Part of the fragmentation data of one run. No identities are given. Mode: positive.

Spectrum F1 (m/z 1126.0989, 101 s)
#m/z	rel_int
188.0712	100
205.0977	57
922.0079	20
329.7473	16
243.0535	14
681.2643	14
203.0615	14
458.2082	13
800.2076	13
206.0923	13
337.1087	13
772.2216	12
857.1675	12
204.9969	12
356.1790	11
142.0698	11
733.2234	11
943.9841	11

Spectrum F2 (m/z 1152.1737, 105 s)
#m/z	rel_int
231.1667	100
232.1725	25
722.1125	16
233.1796	16
233.1553	15
230.1546	15
642.0284	15
943.9780	13
1137.7831	12
451.2477	11
790.7491	11
575.3141	11
257.1393	10
472.2199	10
848.2165	10
716.2430	10
185.1677	10
652.3604	9

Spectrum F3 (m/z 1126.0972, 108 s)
#m/z	rel_int
205.0961	100
921.9954	25
188.0694	23
732.2660	13
1090.7322	13
100.0554	12
413.1895	12
206.0970	12
509.2354	12
719.2471	11
561.1931	11
1061.7899	11
752.0541	11
206.1054	11
467.6866	11
440.1851	10
383.1588	10
1039.5917	10

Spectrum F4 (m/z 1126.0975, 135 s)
#m/z	rel_int
205.0974	100
188.0698	40
922.0067	33
189.0727	21
945.2924	17
133.0871	15
553.5995	13
500.2142	13
326.1728	11
903.0944	11
496.2518	11
956.5657	11
453.2391	11
922.9905	11
249.0531	10
1086.1350	10
317.1068	10
694.1778	10

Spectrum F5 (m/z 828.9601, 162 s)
#m/z	rel_int
828.9621	100
825.3947	35
826.3873	28
292.0937	19
608.3320	18
497.2796	18
710.2288	17
138.0587	16
776.4816	16
540.2662	16
390.1833	15
584.2943	14
368.1257	14
548.2709	14
572.3002	14
731.4110	14
574.2708	14
450.2519	13

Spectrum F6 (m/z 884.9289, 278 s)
#m/z	rel_int
643.2542	100
572.2167	46
756.3411	42
884.9157	21
573.2220	20
501.1734	19
644.2640	19
229.1562	18
199.1113	18
756.4384	18
767.3798	17
493.7618	16
640.3371	16
757.3392	16
388.1089	16
321.1695	15
473.1816	15
187.1107	15

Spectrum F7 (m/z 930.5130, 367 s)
#m/z	rel_int
358.1721	100
359.1723	17
437.1977	13
518.3273	13
341.1484	11
514.2867	10
471.2505	8
299.2688	7
202.0789	7
281.7368	7
357.7983	7
174.0832	6
391.2052	6
147.0726	6
360.1825	6
439.2037	6
528.2558	6
473.2233	6

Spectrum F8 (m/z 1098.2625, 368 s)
#m/z	rel_int
358.1711	100
437.1847	27
683.3085	22
684.3139	16
471.2614	13
358.2195	12
438.1917	11
360.1721	10
246.0976	10
359.1693	10
471.3056	10
852.3861	10
318.2942	10
341.1656	10
147.0751	9
584.3388	9
684.8975	9
328.0104	9

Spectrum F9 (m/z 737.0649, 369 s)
#m/z	rel_int
437.1910	100
318.3022	44
438.2010	38
319.2978	32
519.2973	29
277.1591	24
538.2713	22
578.2670	22
403.1934	22
275.1376	21
518.2879	19
315.1391	19
90.0581	19
249.1644	18
647.3505	17
321.0521	17
420.2297	17
184.0632	16

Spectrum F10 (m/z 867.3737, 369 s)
#m/z	rel_int
453.1651	100
454.1715	38
455.1656	29
311.2605	20
438.1971	18
437.1972	16
540.3082	13
456.1623	12
300.1120	10
174.0921	9
185.0490	9
285.0229	9
520.7394	9
484.7700	9
516.3033	9
244.9231	8
650.8237	8
104.0517	8

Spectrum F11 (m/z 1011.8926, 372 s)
#m/z	rel_int
230.1106	100
516.3101	27
358.1736	21
437.1962	17
1009.6326	17
195.8066	12
184.0726	12
343.1936	11
438.1854	11
212.0961	11
471.2721	11
665.2593	11
320.0694	10
494.3238	10
518.3464	10
136.0874	10
322.8066	10
703.3842	10

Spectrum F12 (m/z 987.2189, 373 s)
#m/z	rel_int
358.1713	100
359.1720	28
471.2535	17
341.1512	14
574.2562	10
494.3184	10
342.1551	9
360.1799	8
104.1044	7
727.3563	6
437.1936	6
575.2665	6
922.0333	6
342.1281	6
136.0760	6
244.0963	6
259.0879	6
666.2655	5

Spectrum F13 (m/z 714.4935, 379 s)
#m/z	rel_int
282.2772	100
283.2803	34
300.2888	12
252.2679	7
301.2891	5
283.3253	4
264.2750	3
516.3065	3
95.0879	3
253.2728	3
265.2554	3
488.2646	3
264.9150	2
284.2874	2
339.2221	2
283.1755	2
301.0873	2
314.1650	2

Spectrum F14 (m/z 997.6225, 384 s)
#m/z	rel_int
520.3389	100
184.0728	60
521.3412	46
542.3186	20
494.3207	9
524.2778	7
582.2917	7
361.2755	6
185.0771	6
543.3229	6
67.9959	5
522.3463	5
181.8502	5
632.8293	5
500.2587	5
136.0735	5
183.9040	5
566.3854	5

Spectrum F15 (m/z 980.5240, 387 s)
#m/z	rel_int
566.3192	100
567.3254	25
507.2478	17
508.2467	10
568.3325	8
542.3236	8
104.1088	5
383.2613	4
520.3297	4
184.0730	4
478.2892	4
566.3824	4
362.2700	4
146.9774	3
502.2932	3
361.2831	3
503.2845	3
566.9863	3

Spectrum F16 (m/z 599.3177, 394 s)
#m/z	rel_int
339.2888	100
341.2919	16
340.2897	13
149.1288	12
184.1440	11
177.9706	10
120.0812	10
121.1072	10
289.0170	9
255.0748	9
93.0730	9
163.0636	9
212.1165	9
114.0507	9
126.0349	9
135.1150	9
339.3364	9
245.1158	9

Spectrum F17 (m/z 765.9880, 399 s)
#m/z	rel_int
518.3187	100
519.3235	44
459.2480	20
184.0737	15
454.2885	13
520.3210	12
389.2496	10
496.3387	9
628.3121	9
265.1384	9
639.0660	9
764.4589	8
216.9119	8
510.3716	8
762.9976	8
762.3223	8
313.2643	8
515.9916	8

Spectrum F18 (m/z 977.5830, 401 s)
#m/z	rel_int
496.3376	100
184.0730	28
497.3418	28
454.2914	24
313.2692	15
518.3143	14
339.2816	12
498.3447	10
525.2719	7
436.2803	7
524.2891	5
459.2342	5
86.0958	5
559.1469	5
798.1575	5
185.0766	5
456.2997	5
519.3257	5

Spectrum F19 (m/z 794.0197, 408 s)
#m/z	rel_int
544.3359	100
522.3538	93
184.0730	59
545.3382	42
523.3560	23
485.2603	23
546.3425	15
518.3157	14
185.0752	10
605.5515	9
524.3620	7
525.3767	5
146.9823	5
56.9245	4
274.2957	4
86.0961	4
277.2503	4
206.0574	4

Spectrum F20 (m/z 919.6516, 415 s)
#m/z	rel_int
482.3599	100
480.3404	56
544.3365	47
438.2934	41
104.1089	37
481.3394	25
483.3618	25
342.2643	22
522.3473	19
545.3408	17
463.3296	16
549.3986	16
339.2892	15
464.2029	14
248.0442	13
340.2812	13
504.3461	13
789.9900	13

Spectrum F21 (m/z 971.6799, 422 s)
#m/z	rel_int
508.3755	100
509.3751	53
104.1066	38
464.3152	35
508.2799	24
530.3537	15
570.3427	15
511.3684	15
465.3098	14
510.3553	14
532.3618	14
339.2842	12
155.0095	11
571.3591	10
413.1533	10
510.2684	10
968.7015	10
298.3065	10

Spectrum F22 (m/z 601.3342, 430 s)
#m/z	rel_int
341.3025	100
184.0712	33
342.3080	27
163.0610	26
127.1509	20
335.0640	18
328.7698	17
146.9808	15
431.9408	15
111.1167	15
394.0802	15
469.2711	15
330.1554	15
472.2675	15
132.9862	14
155.0096	14
180.0957	14
361.2279	14

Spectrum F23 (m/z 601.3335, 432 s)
#m/z	rel_int
341.3037	100
184.0729	39
342.3132	24
335.0769	20
109.0292	15
173.0262	15
155.0117	14
341.3531	14
104.1084	13
98.9846	13
210.0084	13
403.1256	13
467.1069	13
219.1339	12
243.0229	12
340.2921	12
421.2663	12
308.8671	12

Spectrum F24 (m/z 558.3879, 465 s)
#m/z	rel_int
499.3155	100
146.9819	31
104.1052	31
500.3194	29
205.0855	17
122.0235	16
558.3854	16
466.2490	15
306.2071	15
305.3138	14
500.3924	14
420.3650	14
161.0140	14
498.4111	14
370.2267	13
290.1335	13
178.1219	13
290.2132	13

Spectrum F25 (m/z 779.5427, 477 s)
#m/z	rel_int
401.2653	100
402.2688	37
184.0723	15
185.0773	4
397.2367	4
402.3342	3
427.2772	3
403.2734	3
337.2736	3
377.2620	3
606.5517	2
404.1961	2
339.3431	2
175.1577	2
366.7124	2
321.0913	2
400.6589	2
277.9193	2

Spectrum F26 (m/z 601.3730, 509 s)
#m/z	rel_int
267.1227	100
323.1807	43
325.2077	42
429.3059	36
268.1260	34
324.1868	28
113.8493	25
149.0583	25
184.0747	24
335.1670	24
161.0798	21
104.1086	20
359.2479	20
349.2188	20
415.1729	20
188.0248	19
539.9393	19
204.0706	19

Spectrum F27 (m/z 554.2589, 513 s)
#m/z	rel_int
554.2578	100
419.1811	17
285.1096	16
104.1086	8
103.0263	7
418.8223	7
349.9124	7
421.1893	7
352.3523	7
357.9606	7
515.7169	7
518.9996	7
134.8984	7
520.5768	7
475.5491	6
121.0900	6
319.1533	6
355.2315	6

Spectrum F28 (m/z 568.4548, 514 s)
#m/z	rel_int
298.3099	100
568.4559	60
197.0803	55
184.0752	37
87.0781	30
565.4465	30
169.0830	29
104.1087	27
282.2780	25
115.0744	24
299.3144	23
525.3277	21
528.3434	16
201.1252	15
297.1700	15
520.5632	15
124.0944	15
274.1545	15

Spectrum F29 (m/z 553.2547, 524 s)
#m/z	rel_int
553.2545	100
419.1950	42
351.2210	20
349.8120	19
221.1309	18
288.0518	17
201.0941	17
105.0661	15
177.0520	15
437.2091	13
534.4105	13
123.1219	13
338.1909	13
551.6316	13
286.1185	12
258.1643	12
420.1897	12
176.0641	12

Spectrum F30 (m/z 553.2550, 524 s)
#m/z	rel_int
553.2538	100
419.1771	16
550.6171	15
313.2675	13
420.1898	12
162.9675	12
404.1884	12
471.1159	11
226.9538	11
279.1969	10
351.2241	10
162.0450	10
184.8842	10
216.9677	10
239.1494	10
195.1178	10
211.0499	10
551.6309	9

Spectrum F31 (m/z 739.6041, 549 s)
#m/z	rel_int
184.0729	100
381.2955	59
683.4963	25
382.2953	17
385.2282	14
463.3130	14
439.3694	13
362.2006	12
303.2268	12
624.3430	11
51.9867	11
302.8046	11
275.9150	11
569.5372	11
127.1468	11
186.0783	11
139.1098	11
282.3014	11

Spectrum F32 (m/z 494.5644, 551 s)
#m/z	rel_int
494.5660	100
72.0276	6
162.0530	5
381.2959	5
113.1314	4
136.8541	4
352.8786	4
381.3329	4
240.2605	4
356.1537	4
270.3098	4
302.6973	4
184.8895	4
280.7503	4
111.0814	4
241.1580	4
354.3739	4
152.0074	3

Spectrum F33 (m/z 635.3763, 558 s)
#m/z	rel_int
635.3730	100
211.0967	32
251.0920	31
575.3519	27
269.1010	24
205.0823	20
576.3591	19
212.0967	17
516.3493	16
189.0915	14
554.4009	14
111.0416	14
403.1982	13
173.0804	13
515.3311	13
118.9688	13
406.7386	13
88.0548	13

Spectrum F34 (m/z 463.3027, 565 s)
#m/z	rel_int
463.3017	100
351.1796	22
141.0513	16
352.1785	10
404.1965	9
296.1753	8
420.2229	8
353.1961	8
110.0696	8
147.0269	8
151.0188	8
306.1762	7
114.0616	7
142.0560	7
184.8906	7
149.0247	7
226.0503	7
410.3871	7

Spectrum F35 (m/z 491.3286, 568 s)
#m/z	rel_int
166.0872	100
240.2689	93
299.2586	90
116.0478	76
181.1057	69
152.0096	65
388.3228	65
133.1009	64
206.0589	64
120.0798	61
125.1393	55
389.3247	54
298.2557	53
101.0561	53
311.2927	53
474.4086	52
447.3082	51
127.0635	50

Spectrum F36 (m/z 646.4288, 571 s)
#m/z	rel_int
646.4265	100
644.4118	85
320.1481	29
283.1154	29
534.2957	24
584.3884	20
234.1444	19
241.1087	19
302.1319	19
585.4011	18
440.3758	17
235.1453	14
365.2030	14
587.4066	13
588.4111	13
223.0923	13
262.1485	13
280.1589	12

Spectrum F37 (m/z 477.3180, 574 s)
#m/z	rel_int
477.3172	100
153.0552	53
365.1908	42
253.0629	8
366.1965	8
171.0670	7
311.2869	7
305.1670	7
107.0559	6
193.0434	6
304.1653	6
80.9495	5
155.0591	5
108.0104	5
149.0222	5
222.1903	5
312.3004	5
251.0494	5

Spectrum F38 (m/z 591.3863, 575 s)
#m/z	rel_int
591.3860	100
479.2618	22
588.5604	16
367.1338	13
477.3190	11
531.3263	11
349.2245	11
140.0632	10
181.0417	10
428.7950	10
157.1081	10
285.1070	10
89.0648	9
208.0655	9
303.2333	9
459.4311	9
383.1982	9
209.1192	9

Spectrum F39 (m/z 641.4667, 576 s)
#m/z	rel_int
280.1533	100
298.1640	65
278.1361	38
223.0957	33
234.1484	27
262.1418	27
281.1508	24
235.1571	20
320.1528	20
478.3123	18
260.1271	17
235.1315	15
299.1694	14
189.1275	12
253.1425	12
639.4399	12
472.2685	12
321.1541	11

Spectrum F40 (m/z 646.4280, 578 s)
#m/z	rel_int
646.4280	100
280.1513	27
586.4042	23
205.0860	16
644.2975	14
643.2944	13
223.0946	12
262.1456	12
234.1471	11
587.4067	11
283.1118	11
644.4105	11
216.1398	10
235.1278	10
474.2756	9
477.3197	9
526.3924	9
584.3914	9

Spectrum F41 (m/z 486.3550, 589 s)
#m/z	rel_int
486.3547	100
374.2293	46
262.1055	9
375.2318	7
177.1073	3
194.1193	3
149.0601	3
240.1278	3
175.1129	2
209.0761	2
222.1163	2
244.0897	2
97.1029	2
254.3009	2
323.1535	2
380.3514	2
363.3208	2
308.1792	2

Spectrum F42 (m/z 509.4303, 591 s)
#m/z	rel_int
284.3258	100
255.9874	71
185.8912	70
237.1770	69
151.0165	68
376.1259	67
180.8922	66
175.0343	64
200.2016	63
379.1894	63
381.3331	62
283.2776	61
492.5349	61
141.0108	60
331.2663	59
256.2992	57
493.5509	57
257.2740	56

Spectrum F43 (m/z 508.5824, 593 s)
#m/z	rel_int
508.5800	100
254.2450	18
53.9279	16
176.0666	16
453.8241	12
160.1074	11
459.0692	11
389.3401	11
184.0742	11
371.1150	10
167.0403	10
105.0049	10
270.2874	10
240.2728	10
95.0880	9
270.3201	9
506.4275	9
192.1000	9

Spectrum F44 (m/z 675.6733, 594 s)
#m/z	rel_int
338.3404	100
339.3488	65
297.0980	53
353.1667	47
617.4008	46
235.0945	37
303.3035	36
237.0709	35
617.4462	35
239.0903	33
217.0868	31
279.0859	31
673.4562	30
673.4977	30
298.0998	28
354.1579	28
185.2087	28
187.7850	28

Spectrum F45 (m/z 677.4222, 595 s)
#m/z	rel_int
677.4227	100
338.3382	38
289.1412	25
279.0780	23
337.1095	21
674.4445	21
184.0732	18
234.1131	18
261.0769	18
317.1393	17
339.3472	17
321.3119	16
237.0698	16
567.3020	15
219.0665	15
618.4116	15
125.0973	14
351.1895	14

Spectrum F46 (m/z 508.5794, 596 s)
#m/z	rel_int
508.5790	100
352.3064	15
406.3577	10
142.0869	10
152.1546	9
294.3183	9
206.2261	9
407.3521	9
383.3193	8
151.1411	8
427.1998	8
147.1186	8
311.2513	8
492.5604	8
176.0641	8
184.8897	7
381.3275	7
229.1996	7

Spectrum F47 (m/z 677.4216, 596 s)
#m/z	rel_int
677.4241	100
617.3988	37
239.0846	31
674.4536	28
561.3401	21
279.0819	20
297.0938	19
313.1659	19
165.0859	17
262.1790	17
618.4116	17
237.0754	16
505.2806	16
550.3040	16
257.0956	15
203.1150	15
267.1269	15
195.0958	14

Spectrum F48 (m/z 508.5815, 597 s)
#m/z	rel_int
508.5796	100
352.2919	13
184.8899	12
352.2980	11
492.5517	11
341.0818	9
161.0220	9
398.0894	9
294.3379	8
220.1538	8
294.3652	8
140.1058	8
254.2761	8
505.4401	8
116.0576	8
288.9435	8
317.2068	7
130.0957	7

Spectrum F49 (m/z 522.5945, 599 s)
#m/z	rel_int
522.5953	100
270.3216	27
520.5742	23
85.1009	20
520.4421	20
291.7821	19
149.1243	18
254.2496	16
184.8871	16
410.4757	16
250.9144	16
354.2806	16
269.9414	15
136.9984	14
461.4282	14
124.0834	14
172.0646	14
519.3442	14

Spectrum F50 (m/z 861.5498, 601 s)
#m/z	rel_int
471.2373	100
415.1756	100
527.2983	63
581.2341	51
528.3041	51
731.4087	31
416.1764	28
582.2385	27
472.2396	25
563.2263	24
619.2905	23
620.2932	21
675.3535	20
527.3565	17
621.2902	16
676.3546	15
473.2453	15
858.5336	15

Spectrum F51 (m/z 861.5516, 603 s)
#m/z	rel_int
471.2389	100
527.2987	74
528.3011	60
415.1725	56
563.2225	54
581.2368	53
416.1793	35
472.2376	32
619.2943	31
861.5539	27
731.4092	26
675.3528	25
637.2992	25
582.2390	21
418.1794	19
732.4149	18
473.2426	18
184.0758	17

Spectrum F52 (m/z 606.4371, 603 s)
#m/z	rel_int
322.1636	100
276.1620	41
434.2864	35
323.1654	33
546.4170	19
304.1550	19
305.1545	18
192.0659	18
65.8947	16
113.1357	15
157.0933	14
604.4124	13
603.3859	13
388.2773	12
322.2148	12
178.9775	12
217.1289	12
436.3076	12

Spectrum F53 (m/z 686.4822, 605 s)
#m/z	rel_int
251.0909	100
325.1656	57
269.1022	45
205.0866	32
252.0965	26
308.1503	17
223.0945	16
253.1110	13
233.0786	12
95.0921	11
184.0745	11
189.0907	10
326.1664	10
576.3475	9
133.0867	9
262.1501	9
177.0894	9
156.8743	9

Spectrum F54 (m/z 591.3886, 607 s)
#m/z	rel_int
591.3878	100
213.0731	63
479.2660	26
211.0631	18
533.3829	16
310.3069	16
481.2814	15
589.4191	15
185.0800	14
588.5594	12
224.8743	12
240.2390	12
160.0270	11
481.3496	11
420.9364	11
195.0643	11
178.0814	10
231.0904	10

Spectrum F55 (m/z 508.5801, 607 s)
#m/z	rel_int
508.5803	100
352.3071	16
254.2527	11
239.1575	10
184.8833	9
256.3067	9
338.2275	8
486.7160	8
112.0830	8
406.1853	8
506.3428	8
116.0532	8
242.8590	8
334.9633	8
343.1479	8
234.0188	7
240.0634	7
408.3869	7

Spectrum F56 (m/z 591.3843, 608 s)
#m/z	rel_int
591.3814	100
213.0725	55
211.0595	45
588.5511	30
282.2744	24
479.2614	24
327.3321	22
420.2498	18
534.3940	17
531.3602	16
198.0861	16
508.8324	15
149.0828	15
270.1408	14
532.3562	14
310.3064	14
345.1685	14
208.1315	14

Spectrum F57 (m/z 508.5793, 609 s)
#m/z	rel_int
508.5798	100
352.3024	12
158.9672	12
162.0499	8
254.2786	8
335.2138	8
447.2159	8
235.2456	8
367.1577	7
173.0957	7
365.1493	7
506.4001	7
380.9248	7
173.0748	7
182.0755	7
506.3553	7
168.0435	7
334.3045	7

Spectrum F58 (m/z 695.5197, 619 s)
#m/z	rel_int
320.1492	100
302.1352	31
274.1445	30
256.1322	26
321.1533	21
338.1556	19
376.2140	18
292.1543	11
692.4829	10
246.1501	9
377.2154	9
284.1295	9
395.2232	9
693.4560	8
394.2181	8
330.2109	8
184.8880	7
322.1552	7

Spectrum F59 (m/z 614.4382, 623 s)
#m/z	rel_int
614.4368	100
502.3110	54
503.3127	19
239.0898	13
226.9467	10
504.3123	9
133.0873	8
93.0731	8
83.0865	8
195.0149	7
337.9640	7
373.1819	7
223.0620	7
334.1231	7
446.2373	6
201.1560	6
472.0697	6
505.3900	6

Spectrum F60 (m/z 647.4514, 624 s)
#m/z	rel_int
647.4487	100
535.3199	22
423.2000	19
645.4307	13
424.2068	12
536.3155	11
237.0665	11
134.0177	11
421.3686	10
536.3649	9
201.1052	9
241.9488	9
163.0968	9
161.0166	9
177.1179	9
253.0654	9
325.2117	9
537.3336	9

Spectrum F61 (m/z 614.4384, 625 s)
#m/z	rel_int
614.4399	100
502.3141	27
503.3148	13
390.1870	9
239.0874	4
372.1736	4
149.0563	3
193.0877	3
558.3821	3
121.0747	3
325.0758	3
394.3062	2
185.1276	2
277.1267	2
391.1885	2
118.1203	2
106.0321	2
462.7911	2

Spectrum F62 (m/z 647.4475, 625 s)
#m/z	rel_int
647.4493	100
535.3251	34
421.3644	12
337.0987	10
216.9239	10
536.3194	8
236.0699	8
161.0572	8
317.1747	7
197.1306	7
234.0219	7
104.1350	7
351.2561	7
424.2629	7
82.9489	7
127.0952	7
161.1303	7
260.1709	7

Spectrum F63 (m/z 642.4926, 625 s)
#m/z	rel_int
253.0694	100
181.0496	34
271.0842	24
210.0864	22
254.0751	22
182.0490	21
163.0752	19
235.0596	16
155.1767	15
124.0877	15
153.0558	14
181.0870	14
189.0512	14
106.9471	12
145.0667	12
389.1834	12
642.4857	12
358.7659	12

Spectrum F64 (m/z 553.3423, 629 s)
#m/z	rel_int
497.2778	100
498.2787	51
550.6306	49
551.6313	44
441.2171	28
499.2843	22
172.1061	12
298.3518	12
132.9865	12
441.2709	12
48.9743	12
177.1074	11
97.1049	11
498.3893	11
176.0688	10
254.8244	10
362.3554	10
521.5975	10

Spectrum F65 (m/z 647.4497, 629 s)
#m/z	rel_int
647.4485	100
535.3222	22
517.3085	16
124.0854	16
337.1423	16
134.9999	15
184.8866	15
502.3201	14
235.1208	13
337.1147	13
645.5505	13
118.1202	13
253.0726	13
586.4307	13
404.1124	12
162.9953	12
165.1367	12
235.0599	12

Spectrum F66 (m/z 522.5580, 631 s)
#m/z	rel_int
522.5630	100
270.2748	25
519.3739	16
363.7642	13
107.0867	13
184.8872	12
465.2484	12
148.9323	11
158.9663	11
295.1153	11
125.1305	10
213.1225	10
217.8879	10
479.2186	10
90.9773	10
89.0573	9
520.3651	9
282.2701	8

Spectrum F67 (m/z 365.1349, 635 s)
#m/z	rel_int
190.0201	100
240.1374	93
238.0809	92
137.0984	83
280.8737	83
253.9020	79
206.0891	77
320.8353	77
193.0988	75
201.1280	70
222.1372	66
140.9093	65
282.3148	59
192.2296	58
253.1519	56
153.1960	54
251.1033	54
82.9435	52

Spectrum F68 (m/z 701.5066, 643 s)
#m/z	rel_int
184.0733	100
701.5089	55
162.0536	10
233.0255	9
427.8491	9
633.4358	9
589.3837	9
376.2684	9
451.0167	9
474.8471	9
362.8591	9
389.3128	9
226.9479	8
362.9386	8
166.1064	8
216.9532	8
590.3923	8
352.2740	8

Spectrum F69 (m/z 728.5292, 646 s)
#m/z	rel_int
297.0948	100
279.0849	76
353.1600	68
207.0999	31
409.2171	23
354.1586	22
280.0903	21
543.4918	20
235.0941	19
243.0663	17
239.0916	17
236.1028	17
673.4634	16
184.0752	15
410.2191	15
261.0807	15
542.4935	15
666.4863	15

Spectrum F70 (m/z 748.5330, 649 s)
#m/z	rel_int
184.0727	100
748.5329	25
703.4536	17
361.2762	16
704.5046	15
688.5124	13
105.0723	13
744.5250	12
521.0264	12
581.2056	12
502.5793	12
79.0561	11
228.0844	11
156.0089	11
214.1108	10
746.4884	10
203.1796	10
258.8965	10

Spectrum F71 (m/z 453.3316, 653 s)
#m/z	rel_int
187.0355	100
453.3303	46
242.8488	22
106.0604	16
188.0421	16
184.9080	15
135.0022	15
134.0174	15
104.0089	14
450.5172	14
226.9531	13
450.2514	12
254.2877	12
318.0948	11
419.3906	11
115.0783	11
337.1085	11
218.1106	10

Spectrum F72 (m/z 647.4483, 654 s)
#m/z	rel_int
647.4479	100
211.0567	19
536.3347	15
475.2941	10
212.0655	7
535.3210	7
337.0911	7
588.4244	7
229.0681	6
282.9762	6
226.9507	6
332.1565	6
218.9662	6
423.1967	6
537.3321	6
237.2256	5
410.9706	5
587.4228	5

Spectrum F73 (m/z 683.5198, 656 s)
#m/z	rel_int
551.3221	100
495.2601	72
607.3906	71
355.0652	61
664.4476	56
608.4012	48
295.1163	48
496.2695	43
440.2052	42
134.0202	37
313.1200	36
135.1202	35
314.1233	35
607.4513	35
219.2431	34
299.0784	34
250.0523	34
426.9821	34

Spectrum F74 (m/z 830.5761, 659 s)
#m/z	rel_int
830.5731	100
828.5578	45
184.0717	29
352.1682	17
277.1044	15
337.1355	15
216.9271	14
515.8438	13
561.3926	13
296.1239	13
117.0942	13
400.8785	12
460.8050	12
186.1190	12
166.0942	12
348.9354	12
165.1089	11
475.0554	11

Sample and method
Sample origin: Homo sapiens
Acquired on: maXis
Method: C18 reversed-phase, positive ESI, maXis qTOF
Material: sputum
Title: Cross Sectional CF Sputum Samples
